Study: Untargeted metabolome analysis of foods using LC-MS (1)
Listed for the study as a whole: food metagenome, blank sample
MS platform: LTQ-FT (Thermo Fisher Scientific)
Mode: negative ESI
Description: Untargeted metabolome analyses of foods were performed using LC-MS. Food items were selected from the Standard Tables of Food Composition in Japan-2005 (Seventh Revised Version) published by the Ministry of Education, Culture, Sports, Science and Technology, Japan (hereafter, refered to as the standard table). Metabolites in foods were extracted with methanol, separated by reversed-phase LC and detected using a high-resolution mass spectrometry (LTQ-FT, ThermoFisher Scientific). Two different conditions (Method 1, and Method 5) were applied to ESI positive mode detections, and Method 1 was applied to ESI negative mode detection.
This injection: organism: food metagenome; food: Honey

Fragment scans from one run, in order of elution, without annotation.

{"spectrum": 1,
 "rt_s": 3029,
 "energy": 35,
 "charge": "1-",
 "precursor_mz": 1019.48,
 "ions": {"1003.99": 19, "1001.52": 21, "990.63": 4, "981.06": 27, "977.42": 7, "973.19": 100, "939.05": 9, "881.36": 10, "857.31": 6, "839.25": 14, "780.00": 4, "722.02": 7, "703.70": 18, "667.04": 8, "595.38": 11}}

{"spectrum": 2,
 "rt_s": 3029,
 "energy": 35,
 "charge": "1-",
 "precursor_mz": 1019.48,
 "ions": {"1002.22": 31, "977.26": 12, "974.28": 43, "973.25": 100, "960.57": 6, "944.81": 9, "929.53": 7, "916.12": 8, "884.18": 23, "882.90": 14, "850.77": 7, "802.35": 10, "736.26": 6, "690.60": 12, "636.58": 13, "503.15": 4, "333.19": 8}}

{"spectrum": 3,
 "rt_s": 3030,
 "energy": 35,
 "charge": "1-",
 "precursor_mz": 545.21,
 "ions": {"528.33": 26, "527.31": 100, "498.35": 6, "497.30": 23, "467.40": 2}}

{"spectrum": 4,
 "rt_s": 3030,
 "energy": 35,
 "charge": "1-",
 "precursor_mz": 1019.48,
 "ions": {"1002.89": 9, "1001.17": 24, "975.07": 16, "974.28": 32, "939.92": 100, "931.86": 19, "931.24": 38, "915.20": 16, "893.93": 45, "849.72": 20, "847.53": 53, "841.25": 10, "833.50": 8, "826.74": 13, "803.43": 55, "763.29": 39, "637.62": 20, "583.74": 13}}

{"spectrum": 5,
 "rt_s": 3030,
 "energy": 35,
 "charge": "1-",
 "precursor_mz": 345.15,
 "ions": {"329.22": 100, "328.56": 9, "327.20": 6, "317.21": 4, "311.28": 38, "303.28": 6, "301.19": 10, "287.20": 39, "285.31": 10, "257.17": 88, "256.06": 5, "197.18": 6, "185.03": 30, "183.22": 4, "160.89": 34, "142.97": 79, "125.20": 5, "113.04": 5}}

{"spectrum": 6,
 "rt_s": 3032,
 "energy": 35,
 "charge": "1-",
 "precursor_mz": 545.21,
 "ions": {"528.35": 25, "527.33": 100, "509.40": 1, "498.46": 5, "497.32": 23, "467.42": 2}}

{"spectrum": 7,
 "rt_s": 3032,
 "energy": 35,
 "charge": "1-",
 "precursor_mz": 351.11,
 "ions": {"305.10": 1, "174.04": 8, "172.96": 100, "155.03": 2, "110.94": 5}}

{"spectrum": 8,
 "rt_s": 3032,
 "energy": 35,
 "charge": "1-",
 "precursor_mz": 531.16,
 "ions": {"513.31": 13, "502.38": 3, "487.30": 5, "486.00": 3, "484.65": 4, "468.21": 3, "381.11": 3, "369.35": 2, "367.37": 4, "357.17": 9, "351.19": 88, "339.19": 100, "331.93": 3, "313.41": 3, "215.09": 14, "191.13": 31, "176.88": 5, "173.02": 7}}

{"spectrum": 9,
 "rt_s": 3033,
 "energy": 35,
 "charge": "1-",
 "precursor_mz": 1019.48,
 "ions": {"1007.03": 19, "1003.77": 9, "1000.27": 7, "990.08": 14, "984.99": 11, "977.49": 19, "974.84": 22, "974.10": 100, "965.00": 20, "960.26": 19, "949.57": 21, "923.57": 6, "841.16": 11, "833.05": 7, "807.05": 7, "725.58": 8, "685.32": 9, "407.14": 18}}

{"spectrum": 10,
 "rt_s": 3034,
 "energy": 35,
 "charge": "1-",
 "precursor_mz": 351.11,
 "ions": {"305.03": 1, "174.08": 8, "172.95": 100, "155.09": 2, "110.94": 5}}

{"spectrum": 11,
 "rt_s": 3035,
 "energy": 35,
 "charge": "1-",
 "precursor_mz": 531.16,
 "ions": {"513.27": 12, "501.19": 6, "499.51": 4, "487.14": 8, "485.38": 3, "367.00": 9, "357.22": 21, "351.20": 100, "343.21": 4, "339.22": 83, "313.01": 4, "307.35": 5, "289.32": 3, "281.26": 3, "215.08": 9, "191.10": 30, "176.97": 7, "172.99": 6}}

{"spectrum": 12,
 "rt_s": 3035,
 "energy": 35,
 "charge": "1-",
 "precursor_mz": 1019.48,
 "ions": {"1003.74": 19, "975.33": 91, "974.44": 100, "963.14": 29, "930.91": 24, "901.12": 23, "877.51": 28, "825.47": 12, "823.72": 14, "810.94": 14, "793.42": 24, "772.34": 12, "769.07": 29, "740.29": 15, "697.48": 16, "606.19": 15, "486.27": 40, "394.87": 11}}

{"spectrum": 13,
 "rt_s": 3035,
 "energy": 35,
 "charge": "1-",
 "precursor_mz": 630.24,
 "ions": {"585.74": 2, "576.11": 1, "562.13": 3, "549.44": 2, "520.34": 2, "495.36": 2, "494.27": 93, "469.45": 1, "468.35": 100, "466.48": 1, "358.27": 15, "332.35": 6}}

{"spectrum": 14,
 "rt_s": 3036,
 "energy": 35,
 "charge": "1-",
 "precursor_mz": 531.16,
 "ions": {"513.15": 22, "509.38": 4, "501.30": 4, "487.20": 12, "437.43": 5, "407.52": 4, "399.54": 5, "383.22": 4, "367.24": 9, "357.05": 7, "351.16": 100, "343.01": 7, "339.18": 79, "327.14": 4, "215.17": 15, "191.09": 16, "177.05": 7, "172.99": 11}}

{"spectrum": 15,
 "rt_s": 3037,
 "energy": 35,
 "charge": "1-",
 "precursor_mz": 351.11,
 "ions": {"174.04": 9, "173.00": 100, "154.98": 3, "111.00": 5}}

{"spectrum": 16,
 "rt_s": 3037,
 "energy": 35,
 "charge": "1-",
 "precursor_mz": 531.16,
 "ions": {"515.21": 14, "514.59": 30, "513.47": 21, "488.54": 15, "486.22": 15, "485.17": 15, "472.39": 15, "431.25": 15, "369.43": 15, "368.21": 26, "358.23": 17, "354.00": 13, "352.19": 100, "351.20": 78, "340.31": 75, "339.23": 25, "192.22": 16, "191.07": 14}}

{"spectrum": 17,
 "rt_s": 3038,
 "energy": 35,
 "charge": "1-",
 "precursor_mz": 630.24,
 "ions": {"612.34": 2, "610.27": 1, "583.27": 2, "520.35": 2, "508.39": 2, "506.86": 1, "494.24": 100, "482.03": 2, "468.31": 92, "449.68": 2, "358.18": 13, "332.29": 9}}

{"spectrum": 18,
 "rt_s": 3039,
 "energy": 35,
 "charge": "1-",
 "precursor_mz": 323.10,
 "ions": {"305.11": 49, "279.21": 7, "277.14": 11, "275.14": 5, "263.09": 6, "235.03": 10, "233.06": 71, "221.04": 15, "214.96": 5, "203.13": 12, "178.97": 12, "160.95": 100, "142.95": 24, "130.87": 5, "124.90": 6, "118.97": 5, "112.96": 36, "100.89": 15}}

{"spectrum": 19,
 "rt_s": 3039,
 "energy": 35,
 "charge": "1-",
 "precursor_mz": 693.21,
 "ions": {"676.08": 2, "675.13": 4, "662.69": 4, "649.41": 5, "647.47": 1, "631.31": 2, "602.96": 2, "587.60": 2, "531.24": 27, "530.51": 2, "519.15": 3, "515.20": 2, "513.32": 2, "501.35": 2, "386.30": 1, "353.07": 7, "351.24": 100, "339.12": 2}}

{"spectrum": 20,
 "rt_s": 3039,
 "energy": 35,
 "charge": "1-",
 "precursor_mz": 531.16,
 "ions": {"522.73": 24, "514.27": 19, "509.68": 21, "505.02": 18, "490.20": 15, "489.49": 16, "488.25": 45, "441.42": 12, "369.37": 16, "368.32": 16, "358.26": 16, "352.24": 97, "351.12": 100, "340.21": 36, "339.09": 32, "328.07": 12, "313.22": 19, "191.94": 31}}

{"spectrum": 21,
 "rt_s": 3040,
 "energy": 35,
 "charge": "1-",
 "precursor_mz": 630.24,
 "ions": {"612.37": 4, "611.51": 2, "575.45": 2, "562.68": 3, "551.13": 1, "550.11": 2, "549.24": 2, "548.19": 2, "495.33": 2, "494.31": 87, "468.34": 100, "358.18": 12, "332.30": 10}}

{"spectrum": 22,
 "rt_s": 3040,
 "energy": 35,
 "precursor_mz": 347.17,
 "ions": {"330.18": 4, "329.26": 100, "327.38": 8, "311.35": 6, "309.35": 4, "303.10": 4, "301.29": 2, "293.26": 2, "287.27": 4, "265.19": 2, "257.18": 23, "215.19": 5, "201.05": 9, "199.14": 2, "185.13": 46, "181.16": 3, "142.95": 22, "124.96": 2}}

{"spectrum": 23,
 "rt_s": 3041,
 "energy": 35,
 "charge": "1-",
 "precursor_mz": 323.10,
 "ions": {"305.13": 44, "293.18": 6, "279.10": 4, "277.16": 10, "275.15": 7, "235.14": 14, "233.05": 91, "221.04": 17, "203.08": 14, "178.95": 20, "167.07": 4, "160.93": 100, "143.02": 24, "130.95": 6, "124.94": 6, "119.02": 5, "112.98": 33, "100.91": 23}}

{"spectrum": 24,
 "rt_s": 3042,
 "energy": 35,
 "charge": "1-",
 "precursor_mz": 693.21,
 "ions": {"675.11": 7, "667.08": 1, "663.00": 7, "650.34": 1, "649.29": 3, "644.71": 1, "633.04": 2, "605.15": 1, "603.43": 2, "573.72": 1, "571.50": 2, "532.46": 3, "531.17": 26, "513.28": 3, "386.39": 2, "353.16": 13, "351.23": 100, "339.17": 9}}

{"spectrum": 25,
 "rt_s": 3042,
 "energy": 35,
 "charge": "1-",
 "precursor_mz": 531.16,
 "ions": {"514.19": 18, "502.69": 11, "500.69": 27, "488.26": 31, "445.17": 9, "444.53": 9, "434.30": 14, "381.92": 9, "370.21": 36, "359.09": 9, "358.09": 17, "352.20": 79, "351.24": 40, "345.37": 11, "340.17": 100, "339.18": 26, "195.25": 11, "190.97": 23}}

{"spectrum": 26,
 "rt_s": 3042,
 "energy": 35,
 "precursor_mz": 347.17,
 "ions": {"329.31": 100, "327.38": 5, "326.73": 1, "311.34": 5, "309.32": 2, "303.10": 4, "301.18": 4, "287.35": 4, "275.11": 2, "257.22": 22, "241.33": 1, "215.17": 4, "201.11": 3, "199.11": 2, "185.10": 48, "164.98": 2, "142.98": 16, "125.04": 2}}

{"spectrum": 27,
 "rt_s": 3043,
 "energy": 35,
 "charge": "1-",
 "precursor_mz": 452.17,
 "ions": {"408.30": 100, "407.14": 1, "364.23": 2}}

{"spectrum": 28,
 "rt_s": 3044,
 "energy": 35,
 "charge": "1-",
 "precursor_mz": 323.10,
 "ions": {"305.09": 43, "293.13": 7, "279.26": 9, "277.09": 15, "274.95": 6, "262.88": 6, "235.07": 7, "233.01": 78, "221.06": 14, "203.09": 12, "179.04": 18, "160.99": 100, "142.98": 23, "130.95": 6, "125.04": 7, "119.00": 7, "112.99": 27, "100.98": 17}}

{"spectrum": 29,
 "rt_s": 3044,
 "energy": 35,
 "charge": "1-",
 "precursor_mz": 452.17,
 "ions": {"408.25": 100, "364.33": 3, "254.04": 1}}

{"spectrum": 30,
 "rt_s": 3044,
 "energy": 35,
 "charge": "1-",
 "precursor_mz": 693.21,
 "ions": {"675.44": 6, "674.78": 9, "662.92": 10, "649.48": 8, "646.63": 2, "631.19": 2, "630.53": 2, "626.12": 3, "605.10": 2, "602.93": 3, "572.42": 2, "531.20": 29, "513.29": 4, "381.31": 3, "357.27": 3, "353.18": 17, "351.15": 100, "339.30": 4}}

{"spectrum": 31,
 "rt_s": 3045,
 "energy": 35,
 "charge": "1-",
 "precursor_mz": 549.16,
 "ions": {"531.01": 17, "520.43": 4, "505.19": 17, "503.25": 100, "501.42": 8, "489.20": 5, "487.82": 4, "482.28": 4, "474.51": 5, "459.39": 18, "453.13": 4, "429.06": 9, "387.56": 7, "369.13": 5, "357.22": 10, "343.07": 6, "285.05": 3, "232.90": 3}}

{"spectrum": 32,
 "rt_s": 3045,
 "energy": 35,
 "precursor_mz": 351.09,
 "ions": {"305.03": 4, "172.95": 100, "154.97": 3, "110.98": 5}}

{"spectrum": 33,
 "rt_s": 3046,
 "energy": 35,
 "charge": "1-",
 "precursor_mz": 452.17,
 "ions": {"408.25": 100, "364.17": 3}}

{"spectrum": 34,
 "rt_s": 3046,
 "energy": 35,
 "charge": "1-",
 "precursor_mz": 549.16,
 "ions": {"531.26": 24, "530.05": 10, "519.35": 8, "506.17": 3, "505.15": 17, "503.35": 100, "481.19": 3, "459.28": 26, "429.37": 6, "428.27": 4, "423.18": 5, "419.26": 3, "395.93": 3, "387.29": 8, "386.27": 7, "385.31": 6, "369.16": 6, "367.32": 3}}

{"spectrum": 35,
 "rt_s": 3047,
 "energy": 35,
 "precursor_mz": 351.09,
 "ions": {"305.09": 4, "173.06": 100, "154.99": 3, "110.97": 6}}

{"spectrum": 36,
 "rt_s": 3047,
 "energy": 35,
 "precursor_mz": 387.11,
 "ions": {"369.13": 32, "359.35": 3, "351.14": 2, "344.86": 2, "343.20": 15, "342.56": 3, "341.06": 100, "338.88": 2, "327.12": 15, "325.21": 5, "322.96": 4, "314.79": 4, "305.06": 2, "291.18": 3, "225.06": 22, "179.07": 4, "177.19": 2, "161.13": 3}}

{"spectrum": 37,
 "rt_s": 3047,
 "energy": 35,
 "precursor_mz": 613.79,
 "ions": {"595.07": 5, "571.24": 7, "570.57": 8, "569.33": 8, "553.21": 10, "542.49": 4, "540.57": 4, "524.13": 5, "494.29": 22, "492.80": 6, "478.20": 100, "468.37": 7, "452.46": 89, "451.20": 16, "358.25": 27, "342.08": 5, "331.91": 7, "316.32": 5}}

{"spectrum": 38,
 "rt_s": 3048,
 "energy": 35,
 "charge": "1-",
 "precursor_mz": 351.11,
 "ions": {"305.06": 7, "172.93": 100, "155.01": 3, "111.03": 4}}

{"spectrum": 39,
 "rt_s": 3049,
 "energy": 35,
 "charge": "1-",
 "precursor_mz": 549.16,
 "ions": {"533.90": 2, "532.19": 2, "531.43": 9, "530.48": 4, "519.99": 3, "506.15": 5, "505.22": 10, "503.21": 100, "489.13": 4, "459.40": 12, "458.56": 5, "446.15": 3, "429.41": 13, "401.43": 3, "387.24": 4, "371.18": 3, "271.91": 3, "261.21": 2}}

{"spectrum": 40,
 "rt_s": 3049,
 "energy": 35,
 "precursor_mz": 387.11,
 "ions": {"369.31": 15, "368.67": 7, "367.42": 7, "351.38": 4, "343.24": 11, "342.35": 3, "341.07": 100, "327.18": 9, "322.91": 12, "310.09": 3, "296.81": 3, "290.98": 6, "289.29": 5, "287.02": 3, "263.04": 3, "261.95": 3, "225.23": 12, "209.10": 3}}

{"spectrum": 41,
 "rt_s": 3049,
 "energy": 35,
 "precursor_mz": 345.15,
 "ions": {"327.23": 84, "325.09": 4, "309.07": 9, "300.92": 5, "299.13": 10, "283.16": 6, "281.00": 3, "257.27": 8, "255.10": 100, "251.30": 3, "239.04": 2, "204.81": 3, "201.19": 8, "183.11": 18, "171.21": 4, "142.98": 47, "138.98": 3, "112.92": 3}}

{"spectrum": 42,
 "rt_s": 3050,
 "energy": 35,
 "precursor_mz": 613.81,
 "ions": {"595.41": 3, "570.16": 4, "569.07": 6, "553.19": 9, "524.47": 3, "523.22": 4, "511.39": 5, "494.48": 23, "486.81": 3, "478.25": 100, "468.38": 19, "465.13": 3, "463.32": 4, "452.39": 75, "451.41": 10, "358.23": 29, "332.32": 6, "316.20": 7}}

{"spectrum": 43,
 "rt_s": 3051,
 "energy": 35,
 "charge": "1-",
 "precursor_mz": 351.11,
 "ions": {"333.07": 1, "305.10": 11, "172.93": 100, "155.03": 4, "110.98": 5}}

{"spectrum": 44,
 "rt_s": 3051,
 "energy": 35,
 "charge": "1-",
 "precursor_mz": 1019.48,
 "ions": {"1004.54": 13, "1001.56": 57, "1000.58": 100, "984.61": 33, "973.26": 13, "892.93": 23, "862.03": 25, "857.19": 14, "853.28": 15, "712.86": 13, "711.16": 19, "668.65": 66, "637.10": 23, "580.53": 24, "490.78": 30, "458.22": 14, "449.46": 49, "351.23": 12}}

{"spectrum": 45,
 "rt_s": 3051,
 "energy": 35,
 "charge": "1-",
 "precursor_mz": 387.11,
 "ions": {"369.16": 31, "367.07": 2, "359.31": 4, "357.22": 3, "343.31": 22, "341.09": 100, "339.19": 2, "327.26": 4, "322.98": 10, "316.35": 2, "315.06": 4, "299.24": 2, "291.22": 10, "276.86": 3, "225.07": 16, "205.25": 3, "179.14": 2, "161.09": 7}}

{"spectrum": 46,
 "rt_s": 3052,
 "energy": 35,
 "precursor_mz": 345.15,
 "ions": {"327.24": 92, "309.17": 6, "301.14": 5, "299.09": 6, "291.30": 7, "285.25": 2, "273.42": 3, "257.28": 11, "255.18": 100, "221.17": 2, "212.85": 3, "201.08": 16, "193.34": 2, "183.03": 21, "171.21": 4, "145.04": 2, "142.91": 55, "113.03": 2}}

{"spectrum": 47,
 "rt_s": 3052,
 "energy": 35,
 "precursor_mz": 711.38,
 "ions": {"693.28": 100, "679.37": 13, "667.31": 77, "665.51": 77, "664.50": 11, "651.21": 10, "647.27": 11, "621.38": 51, "605.45": 10, "584.33": 13, "548.95": 67, "531.27": 53, "526.47": 14, "508.96": 12, "486.46": 12, "445.37": 14, "369.40": 15, "367.61": 19}}

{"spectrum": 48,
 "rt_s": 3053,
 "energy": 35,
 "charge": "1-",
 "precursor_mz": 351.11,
 "ions": {"333.24": 1, "307.25": 1, "305.12": 15, "173.07": 100, "154.95": 3, "143.05": 1, "110.96": 5}}

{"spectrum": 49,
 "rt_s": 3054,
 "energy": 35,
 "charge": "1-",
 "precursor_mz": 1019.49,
 "ions": {"1005.63": 45, "990.30": 12, "975.30": 100, "973.33": 41, "943.24": 39, "929.50": 9, "913.41": 20, "907.41": 46, "886.39": 16, "879.53": 7, "868.41": 26, "862.71": 65, "809.23": 81, "759.58": 21, "733.61": 16, "552.61": 12, "500.32": 17, "489.98": 20}}

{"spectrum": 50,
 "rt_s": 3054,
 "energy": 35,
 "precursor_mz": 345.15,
 "ions": {"330.26": 2, "327.19": 100, "309.22": 12, "301.26": 7, "299.16": 15, "285.06": 2, "283.30": 2, "281.30": 5, "273.18": 4, "257.28": 8, "255.24": 100, "251.22": 2, "223.12": 2, "217.21": 3, "201.19": 9, "183.15": 14, "171.12": 3, "142.95": 50}}

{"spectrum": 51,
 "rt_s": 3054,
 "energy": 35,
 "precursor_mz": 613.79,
 "ions": {"596.07": 3, "595.14": 5, "586.13": 4, "570.70": 3, "569.13": 5, "553.49": 3, "532.87": 2, "525.31": 4, "517.36": 3, "495.21": 2, "494.17": 15, "478.26": 100, "468.30": 7, "452.34": 48, "451.63": 11, "408.36": 2, "358.26": 19, "332.34": 10}}

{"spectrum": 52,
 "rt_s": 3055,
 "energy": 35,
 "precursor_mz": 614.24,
 "ions": {"595.63": 4, "578.43": 2, "570.25": 3, "569.41": 3, "554.23": 3, "523.83": 5, "517.38": 2, "495.32": 3, "494.27": 21, "479.47": 4, "478.28": 100, "468.35": 7, "452.37": 54, "450.30": 3, "358.10": 17, "342.34": 4, "332.40": 4, "316.24": 4}}

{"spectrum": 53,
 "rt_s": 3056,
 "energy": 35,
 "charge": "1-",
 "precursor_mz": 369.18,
 "ions": {"351.19": 4, "325.24": 8, "323.12": 100, "307.31": 2, "281.37": 2}}

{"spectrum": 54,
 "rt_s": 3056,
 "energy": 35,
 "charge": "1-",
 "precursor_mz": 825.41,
 "ions": {"807.23": 1, "803.16": 1, "781.42": 1, "543.53": 1, "501.47": 100, "483.46": 1}}

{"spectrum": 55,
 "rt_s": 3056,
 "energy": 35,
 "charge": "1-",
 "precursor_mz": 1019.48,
 "ions": {"997.05": 19, "987.79": 32, "975.46": 21, "973.57": 75, "931.29": 21, "927.23": 38, "913.43": 57, "909.22": 51, "850.35": 13, "838.12": 100, "826.57": 21, "812.48": 14, "760.45": 34, "728.30": 22, "633.65": 48, "521.45": 67, "501.31": 22}}

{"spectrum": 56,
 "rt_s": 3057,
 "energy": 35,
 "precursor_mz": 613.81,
 "ions": {"595.69": 4, "570.37": 5, "569.24": 4, "554.27": 3, "553.26": 3, "524.40": 2, "494.43": 13, "493.48": 4, "480.36": 2, "478.32": 100, "468.36": 14, "452.30": 51, "451.17": 3, "450.38": 4, "408.23": 4, "358.09": 20, "332.27": 2, "316.12": 5}}

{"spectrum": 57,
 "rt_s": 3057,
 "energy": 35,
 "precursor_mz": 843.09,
 "ions": {"825.63": 24, "824.55": 100, "821.31": 23, "807.44": 13, "799.23": 27, "789.19": 36, "753.06": 12, "747.23": 22, "737.34": 16, "722.38": 12, "710.87": 13, "706.28": 12, "676.12": 18, "662.31": 29, "661.33": 12, "596.94": 13, "576.55": 17, "518.52": 43}}

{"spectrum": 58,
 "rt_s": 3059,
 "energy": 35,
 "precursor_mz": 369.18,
 "ions": {"351.34": 8, "325.30": 17, "323.12": 100, "307.27": 5, "281.30": 6}}

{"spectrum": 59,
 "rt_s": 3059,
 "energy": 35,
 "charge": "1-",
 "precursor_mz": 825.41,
 "ions": {"663.41": 1, "543.54": 2, "501.40": 100, "483.29": 1}}

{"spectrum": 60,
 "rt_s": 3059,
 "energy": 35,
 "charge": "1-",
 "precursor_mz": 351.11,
 "ions": {"334.27": 5, "333.15": 4, "309.15": 1, "308.28": 2, "307.33": 5, "306.22": 9, "305.36": 3, "291.03": 1, "264.14": 1, "215.15": 1, "198.11": 3, "179.10": 1, "173.98": 19, "172.99": 100, "156.21": 1, "155.00": 2, "111.99": 1, "110.98": 4}}

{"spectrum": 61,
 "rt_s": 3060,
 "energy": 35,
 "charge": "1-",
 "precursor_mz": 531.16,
 "ions": {"513.30": 66, "509.86": 11, "487.29": 36, "485.33": 51, "469.42": 30, "468.04": 21, "443.42": 21, "441.03": 24, "414.36": 16, "383.23": 11, "369.36": 25, "367.27": 19, "357.15": 25, "351.26": 100, "339.24": 89, "327.26": 19, "191.03": 40, "177.02": 13}}

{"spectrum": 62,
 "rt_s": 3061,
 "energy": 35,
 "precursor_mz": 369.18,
 "ions": {"351.27": 13, "325.23": 28, "323.13": 100, "307.32": 6, "281.33": 9, "279.32": 1}}

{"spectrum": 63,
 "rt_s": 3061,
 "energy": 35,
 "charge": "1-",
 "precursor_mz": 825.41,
 "ions": {"543.37": 2, "501.37": 100, "483.48": 1, "455.35": 1}}

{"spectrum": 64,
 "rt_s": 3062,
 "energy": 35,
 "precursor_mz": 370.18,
 "ions": {"352.29": 33, "351.19": 8, "342.22": 2, "326.23": 71, "325.30": 20, "324.11": 100, "323.19": 9, "308.26": 17, "307.33": 3, "282.30": 20, "281.24": 5, "280.27": 2, "197.19": 2, "196.26": 2, "143.01": 1, "116.00": 2}}

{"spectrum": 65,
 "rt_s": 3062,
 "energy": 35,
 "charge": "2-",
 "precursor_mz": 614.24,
 "ions": {"596.42": 2, "595.76": 3, "591.23": 2, "541.81": 2, "494.39": 12, "493.50": 4, "479.51": 3, "478.36": 100, "468.39": 9, "453.33": 2, "452.25": 46, "431.53": 1, "423.79": 1, "358.28": 15, "342.24": 1, "332.20": 5, "316.45": 3, "306.39": 1}}

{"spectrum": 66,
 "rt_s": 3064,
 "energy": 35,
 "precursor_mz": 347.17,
 "ions": {"329.18": 96, "317.22": 7, "311.30": 4, "303.13": 4, "301.18": 10, "287.31": 41, "285.30": 8, "281.38": 3, "267.41": 2, "259.10": 12, "257.12": 100, "255.17": 2, "241.35": 2, "206.83": 3, "185.17": 50, "143.04": 80, "125.03": 3, "112.95": 2}}

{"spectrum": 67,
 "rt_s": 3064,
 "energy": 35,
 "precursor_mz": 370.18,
 "ions": {"352.25": 29, "351.28": 8, "342.26": 1, "326.35": 71, "325.43": 29, "324.06": 100, "308.23": 12, "307.30": 3, "282.28": 19, "281.24": 9, "280.24": 4, "197.22": 2, "196.31": 2, "115.99": 1}}

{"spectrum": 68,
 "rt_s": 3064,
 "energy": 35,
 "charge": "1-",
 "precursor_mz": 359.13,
 "ions": {"343.24": 2, "341.22": 21, "340.55": 5, "323.12": 3, "315.27": 10, "314.24": 11, "313.20": 5, "281.12": 6, "261.15": 2, "251.31": 1, "243.12": 2, "241.03": 1, "199.13": 100, "176.97": 5, "159.01": 4, "155.10": 18, "141.00": 14, "128.92": 3}}

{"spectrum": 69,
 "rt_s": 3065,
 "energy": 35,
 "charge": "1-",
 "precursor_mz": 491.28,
 "ions": {"474.25": 3, "473.20": 39, "455.16": 10, "447.43": 5, "445.18": 12, "431.29": 3, "419.09": 3, "411.19": 6, "395.06": 44, "330.38": 4, "329.42": 42, "312.65": 6, "311.33": 100, "310.26": 5, "299.06": 4, "293.36": 17, "275.43": 3, "170.92": 3}}

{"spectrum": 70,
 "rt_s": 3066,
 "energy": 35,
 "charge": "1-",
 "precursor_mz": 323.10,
 "ions": {"305.13": 41, "293.11": 4, "279.21": 7, "277.15": 11, "275.04": 7, "263.09": 7, "235.14": 10, "233.02": 82, "220.98": 19, "203.10": 16, "179.03": 15, "167.07": 6, "160.97": 100, "143.01": 25, "124.98": 6, "118.97": 5, "112.92": 27, "100.99": 17}}

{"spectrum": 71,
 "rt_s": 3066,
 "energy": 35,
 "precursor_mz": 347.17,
 "ions": {"329.23": 84, "328.28": 6, "311.25": 7, "303.12": 5, "301.29": 6, "287.29": 46, "285.18": 13, "283.33": 3, "267.18": 2, "259.08": 16, "257.20": 100, "251.12": 2, "243.22": 3, "237.27": 3, "187.10": 3, "185.16": 38, "142.91": 79, "125.03": 4}}

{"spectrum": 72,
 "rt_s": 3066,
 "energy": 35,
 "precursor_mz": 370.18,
 "ions": {"352.30": 31, "351.19": 4, "326.31": 67, "325.29": 18, "324.14": 100, "323.26": 12, "308.27": 15, "307.33": 4, "282.27": 18, "281.33": 7, "280.19": 4, "279.20": 2, "197.22": 1, "196.14": 2, "117.04": 1}}

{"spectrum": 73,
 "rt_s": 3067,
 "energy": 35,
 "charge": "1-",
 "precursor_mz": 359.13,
 "ions": {"341.25": 21, "340.41": 4, "331.00": 2, "323.15": 3, "315.26": 9, "314.26": 11, "313.13": 4, "297.27": 3, "281.20": 3, "269.27": 2, "241.23": 5, "223.22": 3, "199.03": 100, "177.16": 3, "158.96": 3, "155.04": 16, "140.89": 15, "128.93": 3}}

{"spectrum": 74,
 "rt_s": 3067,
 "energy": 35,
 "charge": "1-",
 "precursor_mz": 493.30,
 "ions": {"475.51": 100, "474.88": 11, "470.54": 4, "457.37": 6, "449.26": 5, "447.24": 16, "434.48": 5, "433.33": 30, "431.35": 3, "402.95": 9, "347.08": 3, "332.38": 5, "331.37": 54, "329.90": 4, "313.32": 39, "312.30": 9, "271.32": 6, "269.31": 4}}
